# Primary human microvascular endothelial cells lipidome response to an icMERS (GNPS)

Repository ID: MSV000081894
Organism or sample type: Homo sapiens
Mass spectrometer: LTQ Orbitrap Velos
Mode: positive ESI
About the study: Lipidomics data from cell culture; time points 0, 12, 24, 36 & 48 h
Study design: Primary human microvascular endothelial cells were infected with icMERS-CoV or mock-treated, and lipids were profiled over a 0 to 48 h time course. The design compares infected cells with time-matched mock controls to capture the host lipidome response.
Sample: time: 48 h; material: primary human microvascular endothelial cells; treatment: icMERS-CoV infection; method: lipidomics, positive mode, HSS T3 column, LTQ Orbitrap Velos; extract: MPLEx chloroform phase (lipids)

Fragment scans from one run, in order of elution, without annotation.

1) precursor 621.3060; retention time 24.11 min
| m/z | rel. int. |
|---|---|
| 415.2262 | 2 |
| 509.4238 | 3 |
| 561.4334 | 2 |
| 565.2737 | 100 |
| 566.2534 | 18 |
| 602.6373 | 4 |
| 603.5017 | 7 |
| 612.2457 | 7 |

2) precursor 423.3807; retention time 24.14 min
| m/z | rel. int. |
|---|---|
| 95.0848 | 22 |
| 97.1005 | 16 |
| 109.1006 | 55 |
| 111.0799 | 10 |
| 111.1163 | 17 |
| 123.1163 | 39 |
| 137.1320 | 22 |
| 149.1318 | 14 |
| 151.1475 | 37 |
| 163.1475 | 17 |
| 177.1630 | 11 |
| 191.1788 | 14 |
| 387.3606 | 20 |
| 405.3709 | 100 |

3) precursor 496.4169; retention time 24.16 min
| m/z | rel. int. |
|---|---|
| 97.1004 | 5 |
| 111.1162 | 5 |
| 117.0904 | 4 |
| 133.0852 | 100 |
| 177.1112 | 32 |
| 195.1218 | 7 |
| 239.1479 | 6 |
| 246.1843 | 6 |
| 283.1736 | 19 |
| 291.1929 | 6 |
| 330.2405 | 4 |
| 412.2932 | 23 |
| 440.2884 | 20 |
| 479.3919 | 6 |

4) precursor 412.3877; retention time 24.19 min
| m/z | rel. int. |
|---|---|
| 221.1758 | 6 |
| 290.3322 | 7 |
| 338.3709 | 6 |
| 352.2303 | 10 |
| 354.3302 | 11 |
| 355.2940 | 8 |
| 356.2953 | 50 |
| 357.3124 | 10 |
| 366.3304 | 7 |
| 367.2974 | 9 |
| 376.2984 | 15 |
| 377.3256 | 13 |
| 394.3519 | 100 |
| 395.3318 | 87 |

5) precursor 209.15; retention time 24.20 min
| m/z | rel. int. |
|---|---|
| 99.1272 | 2 |
| 111.0547 | 3 |
| 125.1352 | 3 |
| 127.1368 | 2 |
| 139.1804 | 4 |
| 149.1295 | 30 |
| 151.1966 | 2 |
| 153.1734 | 4 |
| 166.1278 | 4 |
| 167.0346 | 14 |
| 173.1500 | 50 |
| 181.2282 | 5 |
| 191.1418 | 100 |
| 192.0868 | 6 |

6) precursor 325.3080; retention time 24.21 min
| m/z | rel. int. |
|---|---|
| 95.0848 | 28 |
| 97.1004 | 17 |
| 109.1005 | 33 |
| 111.1161 | 17 |
| 121.1005 | 11 |
| 123.1162 | 37 |
| 135.0796 | 10 |
| 137.1318 | 19 |
| 149.1318 | 10 |
| 151.1473 | 13 |
| 163.1473 | 11 |
| 165.1633 | 10 |
| 307.2978 | 14 |
| 325.3070 | 100 |

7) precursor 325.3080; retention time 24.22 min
| m/z | rel. int. |
|---|---|
| 95.1079 | 4 |
| 109.1075 | 5 |
| 137.1345 | 9 |
| 151.1753 | 5 |
| 163.1978 | 5 |
| 165.1937 | 9 |
| 179.1928 | 5 |
| 191.1897 | 5 |
| 193.2224 | 5 |
| 205.1975 | 6 |
| 267.3255 | 4 |
| 289.2937 | 28 |
| 307.2837 | 100 |
| 308.2503 | 6 |

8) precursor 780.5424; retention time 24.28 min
| m/z | rel. int. |
|---|---|
| 99.0434 | 3 |
| 111.0435 | 3 |
| 133.0853 | 4 |
| 155.0696 | 3 |
| 171.1373 | 11 |
| 227.1996 | 13 |
| 309.2772 | 100 |

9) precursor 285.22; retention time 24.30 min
| m/z | rel. int. |
|---|---|
| 123.1162 | 4 |
| 147.0798 | 3 |
| 155.0847 | 1 |
| 169.1003 | 1 |
| 183.1156 | 1 |
| 189.1266 | 1 |
| 197.1317 | 3 |
| 201.1263 | 1 |
| 211.1472 | 1 |
| 225.1627 | 2 |
| 243.1734 | 3 |
| 267.2092 | 1 |
| 285.2198 | 100 |

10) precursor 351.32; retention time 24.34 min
| m/z | rel. int. |
|---|---|
| 95.1196 | 6 |
| 109.0804 | 13 |
| 123.0839 | 11 |
| 137.1422 | 7 |
| 151.1368 | 15 |
| 165.1177 | 7 |
| 191.1965 | 11 |
| 239.2050 | 7 |
| 293.2886 | 47 |
| 295.1997 | 6 |
| 309.3477 | 9 |
| 315.3052 | 15 |
| 333.3105 | 100 |
| 334.3572 | 9 |

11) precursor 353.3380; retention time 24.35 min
| m/z | rel. int. |
|---|---|
| 95.0848 | 44 |
| 97.1005 | 49 |
| 109.1005 | 100 |
| 111.1162 | 56 |
| 123.1163 | 80 |
| 125.1319 | 20 |
| 127.1111 | 19 |
| 137.1319 | 54 |
| 149.1319 | 32 |
| 151.1474 | 68 |
| 165.1629 | 21 |
| 177.1631 | 13 |
| 191.1786 | 38 |
| 193.1942 | 16 |

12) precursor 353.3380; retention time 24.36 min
| m/z | rel. int. |
|---|---|
| 95.1154 | 41 |
| 109.1053 | 76 |
| 111.1264 | 33 |
| 123.1294 | 81 |
| 137.1113 | 51 |
| 151.1257 | 100 |
| 165.1599 | 50 |
| 179.1900 | 32 |
| 191.1863 | 47 |
| 193.2038 | 78 |
| 233.2514 | 27 |
| 309.3349 | 26 |
| 317.3302 | 92 |
| 335.3612 | 96 |

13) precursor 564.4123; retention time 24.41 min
| m/z | rel. int. |
|---|---|
| 309.3782 | 3 |
| 480.4191 | 100 |
| 481.3947 | 3 |
| 508.3937 | 43 |
| 546.5362 | 7 |
| 547.4761 | 21 |

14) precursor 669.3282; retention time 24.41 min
| m/z | rel. int. |
|---|---|
| 147.1161 | 3 |
| 181.0253 | 53 |
| 189.0304 | 8 |
| 227.0459 | 8 |
| 241.0616 | 3 |
| 245.0928 | 12 |
| 283.1080 | 15 |
| 301.1549 | 7 |
| 313.1184 | 40 |
| 369.1808 | 100 |
| 501.1414 | 7 |
| 557.2039 | 39 |
| 613.2657 | 35 |
| 669.3287 | 6 |

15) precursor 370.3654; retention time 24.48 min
| m/z | rel. int. |
|---|---|
| 99.0794 | 4 |
| 106.0856 | 12 |
| 123.1162 | 3 |
| 127.1106 | 4 |
| 155.1422 | 3 |
| 183.1743 | 3 |
| 267.2679 | 4 |
| 309.2766 | 8 |
| 324.3247 | 11 |
| 335.2941 | 5 |
| 341.3599 | 5 |
| 342.3631 | 15 |
| 352.3556 | 64 |
| 370.3657 | 100 |

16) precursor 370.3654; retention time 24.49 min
| m/z | rel. int. |
|---|---|
| 309.3844 | 3 |
| 314.3161 | 2 |
| 324.3161 | 7 |
| 342.3891 | 5 |
| 352.4107 | 100 |
| 353.3391 | 36 |
| 355.2749 | 3 |

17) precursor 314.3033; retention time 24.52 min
| m/z | rel. int. |
|---|---|
| 95.1082 | 2 |
| 240.2632 | 4 |
| 258.2884 | 7 |
| 272.2470 | 3 |
| 278.3409 | 2 |
| 286.3228 | 8 |
| 296.3122 | 100 |
| 297.2847 | 49 |

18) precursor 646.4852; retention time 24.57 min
| m/z | rel. int. |
|---|---|
| 475.3969 | 9 |
| 492.4026 | 6 |
| 517.3771 | 2 |
| 518.4156 | 6 |
| 534.3742 | 100 |
| 541.4684 | 9 |
| 574.4454 | 4 |
| 599.4944 | 20 |
| 600.5850 | 3 |
| 628.5392 | 4 |
| 631.4661 | 23 |
| 646.4863 | 82 |

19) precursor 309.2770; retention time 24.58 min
| m/z | rel. int. |
|---|---|
| 95.0848 | 9 |
| 97.1004 | 7 |
| 109.1005 | 12 |
| 111.1162 | 7 |
| 113.0590 | 7 |
| 123.1162 | 9 |
| 137.1319 | 12 |
| 151.1475 | 6 |
| 165.1264 | 4 |
| 165.1629 | 6 |
| 179.1786 | 4 |
| 183.1373 | 9 |
| 291.2667 | 9 |
| 309.2766 | 100 |

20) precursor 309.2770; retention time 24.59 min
| m/z | rel. int. |
|---|---|
| 109.1393 | 8 |
| 123.1215 | 9 |
| 137.1395 | 9 |
| 151.1644 | 8 |
| 165.1798 | 18 |
| 179.1843 | 12 |
| 183.1735 | 11 |
| 193.1634 | 7 |
| 207.2260 | 11 |
| 211.2476 | 7 |
| 225.2361 | 10 |
| 263.2807 | 13 |
| 273.3177 | 17 |
| 291.3200 | 100 |

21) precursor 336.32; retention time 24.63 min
| m/z | rel. int. |
|---|---|
| 184.2234 | 3 |
| 198.2420 | 3 |
| 212.2701 | 4 |
| 221.2516 | 3 |
| 224.2568 | 4 |
| 226.2665 | 4 |
| 240.2873 | 5 |
| 252.2827 | 4 |
| 254.3023 | 3 |
| 266.3057 | 3 |
| 280.3163 | 3 |
| 301.3152 | 35 |
| 318.3936 | 10 |
| 319.3374 | 100 |

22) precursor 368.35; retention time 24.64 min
| m/z | rel. int. |
|---|---|
| 123.1078 | 2 |
| 228.1560 | 7 |
| 312.3492 | 5 |
| 319.3504 | 2 |
| 332.3631 | 3 |
| 337.4188 | 3 |
| 340.4035 | 100 |
| 350.3502 | 46 |
| 351.3365 | 6 |

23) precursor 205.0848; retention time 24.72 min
| m/z | rel. int. |
|---|---|
| 81.1027 | 4 |
| 121.1401 | 15 |
| 135.0518 | 77 |
| 145.1628 | 2 |
| 149.0707 | 100 |
| 163.1385 | 13 |
| 187.2374 | 14 |

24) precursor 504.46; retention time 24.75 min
| m/z | rel. int. |
|---|---|
| 140.1440 | 8 |
| 141.1459 | 4 |
| 251.2310 | 2 |
| 252.2002 | 2 |
| 363.3677 | 15 |
| 364.3567 | 41 |
| 365.3312 | 15 |
| 390.4262 | 40 |
| 391.3522 | 100 |
| 392.3289 | 43 |
| 443.2565 | 9 |
| 461.2534 | 7 |
| 486.4187 | 6 |

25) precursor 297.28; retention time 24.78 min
| m/z | rel. int. |
|---|---|
| 84.9885 | 3 |
| 95.1066 | 3 |
| 97.1113 | 4 |
| 123.1293 | 5 |
| 143.1682 | 4 |
| 157.1842 | 5 |
| 195.2393 | 4 |
| 227.2411 | 14 |
| 239.2318 | 3 |
| 241.1723 | 15 |
| 251.2592 | 5 |
| 255.2603 | 4 |
| 261.2590 | 28 |
| 279.2817 | 100 |

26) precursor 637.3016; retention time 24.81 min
| m/z | rel. int. |
|---|---|
| 147.1163 | 2 |
| 337.0224 | 8 |
| 353.1863 | 11 |
| 393.0848 | 24 |
| 449.1474 | 2 |
| 469.1159 | 4 |
| 525.1768 | 33 |
| 581.2382 | 83 |
| 637.3013 | 100 |

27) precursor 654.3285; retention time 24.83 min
| m/z | rel. int. |
|---|---|
| 140.1427 | 73 |
| 283.2618 | 38 |
| 295.1929 | 13 |
| 309.2768 | 20 |
| 310.2808 | 25 |
| 311.2834 | 19 |
| 460.4102 | 22 |
| 486.4254 | 100 |
| 515.4282 | 33 |
| 542.4391 | 71 |
| 582.5184 | 77 |
| 597.2721 | 15 |
| 598.2776 | 20 |
| 639.5406 | 28 |

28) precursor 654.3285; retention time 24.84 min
| m/z | rel. int. |
|---|---|
| 486.4153 | 7 |
| 500.4272 | 2 |
| 515.3688 | 5 |
| 542.4187 | 22 |
| 582.6017 | 6 |
| 598.3964 | 3 |
| 636.6860 | 7 |
| 637.3422 | 100 |
| 639.6009 | 3 |

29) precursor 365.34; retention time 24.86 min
| m/z | rel. int. |
|---|---|
| 109.0918 | 9 |
| 123.1155 | 15 |
| 151.1409 | 7 |
| 165.1801 | 7 |
| 191.2195 | 5 |
| 205.1996 | 5 |
| 253.1341 | 24 |
| 281.3273 | 5 |
| 291.3394 | 5 |
| 307.2654 | 18 |
| 309.2087 | 31 |
| 329.3301 | 14 |
| 347.3117 | 100 |
| 348.3657 | 8 |

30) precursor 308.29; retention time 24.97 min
| m/z | rel. int. |
|---|---|
| 125.1508 | 7 |
| 164.1904 | 8 |
| 166.2110 | 9 |
| 178.1739 | 9 |
| 192.1338 | 15 |
| 194.2201 | 10 |
| 206.1888 | 17 |
| 208.2153 | 10 |
| 220.1960 | 18 |
| 234.1991 | 13 |
| 251.2636 | 9 |
| 252.2501 | 11 |
| 290.2579 | 100 |
| 291.2531 | 55 |

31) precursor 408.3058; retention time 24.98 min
| m/z | rel. int. |
|---|---|
| 220.1088 | 5 |
| 221.1637 | 21 |
| 249.1886 | 8 |
| 250.1530 | 22 |
| 266.1754 | 17 |
| 294.1702 | 6 |
| 350.3175 | 9 |
| 351.2969 | 5 |
| 362.2991 | 15 |
| 363.2543 | 4 |
| 389.3485 | 12 |
| 390.4305 | 39 |
| 391.3362 | 100 |
| 406.2486 | 8 |

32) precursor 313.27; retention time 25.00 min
| m/z | rel. int. |
|---|---|
| 83.1196 | 15 |
| 95.1177 | 28 |
| 109.1404 | 26 |
| 123.0947 | 22 |
| 125.1345 | 9 |
| 137.1281 | 16 |
| 200.2277 | 15 |
| 239.2298 | 75 |
| 255.3003 | 9 |
| 257.2418 | 94 |
| 268.3192 | 23 |
| 281.2662 | 16 |
| 285.3008 | 35 |
| 295.2922 | 100 |

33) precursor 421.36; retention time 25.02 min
| m/z | rel. int. |
|---|---|
| 123.1330 | 4 |
| 251.2087 | 4 |
| 277.2139 | 5 |
| 279.2425 | 4 |
| 293.2910 | 5 |
| 361.2520 | 4 |
| 363.4203 | 5 |
| 364.3954 | 3 |
| 365.2808 | 5 |
| 375.3326 | 6 |
| 376.2722 | 19 |
| 385.3295 | 11 |
| 403.3442 | 100 |
| 404.3379 | 4 |

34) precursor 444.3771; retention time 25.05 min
| m/z | rel. int. |
|---|---|
| 188.2119 | 16 |
| 189.1613 | 8 |
| 257.2859 | 9 |
| 297.3238 | 12 |
| 318.3139 | 11 |
| 363.4355 | 10 |
| 372.3492 | 9 |
| 381.3955 | 17 |
| 384.3134 | 13 |
| 388.4331 | 39 |
| 389.2194 | 41 |
| 409.3428 | 26 |
| 426.4618 | 100 |
| 427.3816 | 71 |

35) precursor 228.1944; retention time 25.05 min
| m/z | rel. int. |
|---|---|
| 95.0848 | 55 |
| 97.1004 | 20 |
| 109.1005 | 50 |
| 119.0849 | 12 |
| 133.1006 | 18 |
| 137.0954 | 10 |
| 147.1161 | 10 |
| 149.1318 | 8 |
| 151.1474 | 15 |
| 175.1472 | 100 |
| 193.1578 | 59 |
| 210.1843 | 59 |
| 211.1684 | 26 |
| 228.1945 | 55 |

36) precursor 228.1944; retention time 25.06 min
| m/z | rel. int. |
|---|---|
| 95.1340 | 3 |
| 97.1285 | 3 |
| 129.1014 | 2 |
| 151.1167 | 3 |
| 175.1914 | 39 |
| 193.1580 | 88 |
| 211.1856 | 100 |

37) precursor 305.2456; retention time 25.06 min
| m/z | rel. int. |
|---|---|
| 109.1006 | 6 |
| 135.0799 | 30 |
| 147.0798 | 5 |
| 149.0955 | 12 |
| 151.0747 | 33 |
| 161.0954 | 6 |
| 165.0904 | 27 |
| 175.1111 | 47 |
| 177.1267 | 4 |
| 179.1060 | 5 |
| 189.1268 | 4 |
| 203.1422 | 8 |
| 287.2356 | 4 |
| 305.2461 | 100 |

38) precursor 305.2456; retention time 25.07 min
| m/z | rel. int. |
|---|---|
| 123.1605 | 4 |
| 135.0709 | 30 |
| 139.1844 | 7 |
| 149.0880 | 22 |
| 151.0775 | 23 |
| 161.0645 | 4 |
| 165.1392 | 27 |
| 175.1403 | 100 |
| 177.1386 | 18 |
| 179.1726 | 5 |
| 203.1675 | 13 |
| 221.2661 | 4 |
| 231.2728 | 9 |
| 287.2639 | 69 |

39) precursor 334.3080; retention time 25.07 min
| m/z | rel. int. |
|---|---|
| 95.0848 | 11 |
| 109.1005 | 12 |
| 123.1164 | 9 |
| 127.1112 | 13 |
| 141.1269 | 13 |
| 166.1583 | 23 |
| 169.1581 | 7 |
| 180.1740 | 32 |
| 194.1531 | 9 |
| 208.1687 | 10 |
| 236.2000 | 7 |
| 306.3141 | 18 |
| 316.2983 | 13 |
| 334.3087 | 100 |

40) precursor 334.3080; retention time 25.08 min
| m/z | rel. int. |
|---|---|
| 123.1028 | 4 |
| 127.0964 | 8 |
| 141.1220 | 11 |
| 166.1496 | 5 |
| 180.1653 | 18 |
| 194.1338 | 28 |
| 204.1927 | 6 |
| 208.1671 | 44 |
| 218.2273 | 6 |
| 222.1457 | 6 |
| 232.2548 | 4 |
| 246.1865 | 4 |
| 306.2917 | 8 |
| 316.2821 | 100 |

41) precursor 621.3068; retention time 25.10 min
| m/z | rel. int. |
|---|---|
| 508.4912 | 3 |
| 509.4095 | 2 |
| 565.2761 | 100 |
| 566.2321 | 21 |
| 602.4966 | 3 |
| 603.5020 | 9 |
| 604.4589 | 2 |
| 612.2435 | 7 |
| 612.9074 | 3 |

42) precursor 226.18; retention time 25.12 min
| m/z | rel. int. |
|---|---|
| 163.1903 | 4 |
| 173.1691 | 36 |
| 191.1719 | 38 |
| 198.2555 | 2 |
| 208.1842 | 100 |
| 209.1523 | 63 |

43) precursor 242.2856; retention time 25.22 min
| m/z | rel. int. |
|---|---|
| 56.9119 | 38 |
| 57.9822 | 5 |
| 110.0558 | 5 |
| 115.0760 | 8 |
| 149.1910 | 5 |
| 184.1947 | 61 |
| 186.1329 | 8 |
| 187.1718 | 27 |
| 189.1758 | 31 |
| 201.1825 | 6 |
| 206.0547 | 13 |
| 207.2448 | 48 |
| 224.1879 | 83 |
| 225.2657 | 100 |

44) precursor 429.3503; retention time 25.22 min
| m/z | rel. int. |
|---|---|
| 341.0164 | 1 |
| 356.2572 | 11 |
| 373.2836 | 16 |
| 412.3193 | 43 |
| 429.3456 | 100 |

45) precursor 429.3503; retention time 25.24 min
| m/z | rel. int. |
|---|---|
| 219.0981 | 11 |
| 327.2187 | 21 |
| 341.0364 | 30 |
| 342.0270 | 8 |
| 359.0617 | 6 |
| 369.3784 | 11 |
| 371.3536 | 6 |
| 373.3070 | 67 |
| 374.3366 | 9 |
| 387.3908 | 16 |
| 394.4407 | 6 |
| 411.3976 | 50 |
| 412.3625 | 100 |
| 413.3423 | 39 |

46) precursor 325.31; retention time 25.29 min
| m/z | rel. int. |
|---|---|
| 95.0848 | 9 |
| 97.1004 | 7 |
| 109.1006 | 11 |
| 111.1162 | 6 |
| 121.1006 | 4 |
| 123.1163 | 13 |
| 137.1319 | 7 |
| 149.1318 | 5 |
| 151.1472 | 4 |
| 163.1474 | 5 |
| 165.1630 | 4 |
| 289.2876 | 5 |
| 307.2982 | 10 |
| 325.3075 | 100 |

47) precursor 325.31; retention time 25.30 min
| m/z | rel. int. |
|---|---|
| 123.1197 | 9 |
| 137.1068 | 10 |
| 151.1341 | 4 |
| 163.1767 | 4 |
| 165.1206 | 7 |
| 177.1731 | 4 |
| 179.2334 | 5 |
| 191.2214 | 4 |
| 267.2686 | 5 |
| 269.2080 | 4 |
| 283.3081 | 8 |
| 289.2914 | 23 |
| 307.2830 | 100 |
| 308.2622 | 6 |

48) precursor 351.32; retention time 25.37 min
| m/z | rel. int. |
|---|---|
| 109.0933 | 13 |
| 137.0995 | 7 |
| 165.1780 | 7 |
| 235.2573 | 5 |
| 239.2416 | 14 |
| 275.2650 | 6 |
| 291.2198 | 7 |
| 293.2744 | 73 |
| 295.2882 | 6 |
| 305.2281 | 5 |
| 309.3138 | 9 |
| 315.3324 | 14 |
| 333.3077 | 100 |
| 334.2555 | 10 |

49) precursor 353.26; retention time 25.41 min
| m/z | rel. int. |
|---|---|
| 95.0724 | 14 |
| 109.0874 | 29 |
| 123.1023 | 25 |
| 137.1169 | 18 |
| 151.1421 | 41 |
| 165.1669 | 22 |
| 179.2156 | 13 |
| 191.2073 | 20 |
| 193.1598 | 31 |
| 233.2000 | 11 |
| 293.2713 | 11 |
| 309.2864 | 16 |
| 317.3599 | 40 |
| 335.3226 | 100 |

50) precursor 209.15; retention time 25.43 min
| m/z | rel. int. |
|---|---|
| 81.0878 | 8 |
| 95.1173 | 10 |
| 125.1478 | 4 |
| 135.1096 | 4 |
| 147.1807 | 6 |
| 149.1491 | 32 |
| 151.1579 | 3 |
| 153.1747 | 5 |
| 166.2028 | 3 |
| 167.0721 | 16 |
| 173.1964 | 59 |
| 181.2136 | 4 |
| 191.1693 | 100 |
| 192.1345 | 8 |

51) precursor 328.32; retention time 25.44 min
| m/z | rel. int. |
|---|---|
| 95.0849 | 2 |
| 97.1003 | 2 |
| 109.1006 | 2 |
| 111.1164 | 1 |
| 267.2670 | 15 |
| 268.2989 | 9 |
| 282.3141 | 18 |
| 286.2144 | 1 |
| 286.3094 | 3 |
| 298.3079 | 2 |
| 310.3088 | 19 |
| 310.3436 | 1 |
| 311.2929 | 6 |
| 328.3196 | 100 |

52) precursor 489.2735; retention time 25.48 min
| m/z | rel. int. |
|---|---|
| 359.1837 | 6 |
| 415.2424 | 13 |
| 417.3626 | 2 |
| 433.2263 | 100 |
| 433.9007 | 3 |
| 470.7507 | 3 |
| 471.3690 | 53 |
| 472.4632 | 3 |

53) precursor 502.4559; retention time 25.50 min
| m/z | rel. int. |
|---|---|
| 140.1415 | 7 |
| 251.1684 | 3 |
| 363.3472 | 46 |
| 389.3596 | 10 |
| 390.3160 | 100 |
| 391.1316 | 6 |

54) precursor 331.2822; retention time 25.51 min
| m/z | rel. int. |
|---|---|
| 149.1716 | 3 |
| 177.1463 | 3 |
| 191.1892 | 3 |
| 195.1903 | 2 |
| 205.2075 | 3 |
| 229.2621 | 5 |
| 313.3120 | 100 |

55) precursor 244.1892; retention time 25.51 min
| m/z | rel. int. |
|---|---|
| 95.0848 | 10 |
| 97.1005 | 21 |
| 107.0849 | 11 |
| 111.0798 | 7 |
| 111.1161 | 5 |
| 121.1005 | 17 |
| 123.1162 | 4 |
| 125.0955 | 6 |
| 163.1473 | 95 |
| 181.1579 | 100 |
| 198.1844 | 13 |
| 209.1527 | 4 |
| 227.1631 | 38 |
| 244.1906 | 8 |

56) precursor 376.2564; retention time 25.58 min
| m/z | rel. int. |
|---|---|
| 149.0681 | 4 |
| 173.1353 | 4 |
| 207.2268 | 4 |
| 235.2011 | 4 |
| 236.2209 | 29 |
| 250.1774 | 60 |
| 292.2394 | 8 |
| 293.2213 | 14 |
| 302.2322 | 9 |
| 320.1918 | 6 |
| 341.2955 | 5 |
| 357.3244 | 14 |
| 358.3261 | 100 |
| 359.2087 | 18 |

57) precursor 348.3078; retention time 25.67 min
| m/z | rel. int. |
|---|---|
| 109.1119 | 6 |
| 133.0876 | 10 |
| 151.1122 | 46 |
| 152.1604 | 29 |
| 165.0696 | 13 |
| 166.1869 | 8 |
| 232.2050 | 8 |
| 286.3011 | 8 |
| 290.3282 | 6 |
| 291.1972 | 14 |
| 292.1833 | 34 |
| 306.3128 | 6 |
| 330.3065 | 100 |
| 331.2831 | 46 |

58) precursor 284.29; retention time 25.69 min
| m/z | rel. int. |
|---|---|
| 200.2458 | 6 |
| 228.2022 | 6 |
| 248.2971 | 23 |
| 266.2983 | 100 |
| 267.2967 | 55 |

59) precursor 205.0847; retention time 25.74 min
| m/z | rel. int. |
|---|---|
| 135.1495 | 51 |
| 147.1222 | 4 |
| 149.1238 | 100 |
| 163.1438 | 15 |
| 164.0557 | 2 |
| 177.1690 | 7 |
| 187.1422 | 11 |

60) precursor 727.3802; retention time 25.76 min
| m/z | rel. int. |
|---|---|
| 123.1178 | 4 |
| 133.0850 | 13 |
| 177.1102 | 5 |
| 288.0228 | 3 |
| 301.3748 | 3 |
| 310.2816 | 3 |
| 365.1935 | 3 |
| 369.1806 | 28 |
| 387.4709 | 3 |
| 557.1998 | 14 |
| 613.2656 | 90 |
| 627.0326 | 3 |
| 669.3270 | 100 |
| 683.7661 | 3 |
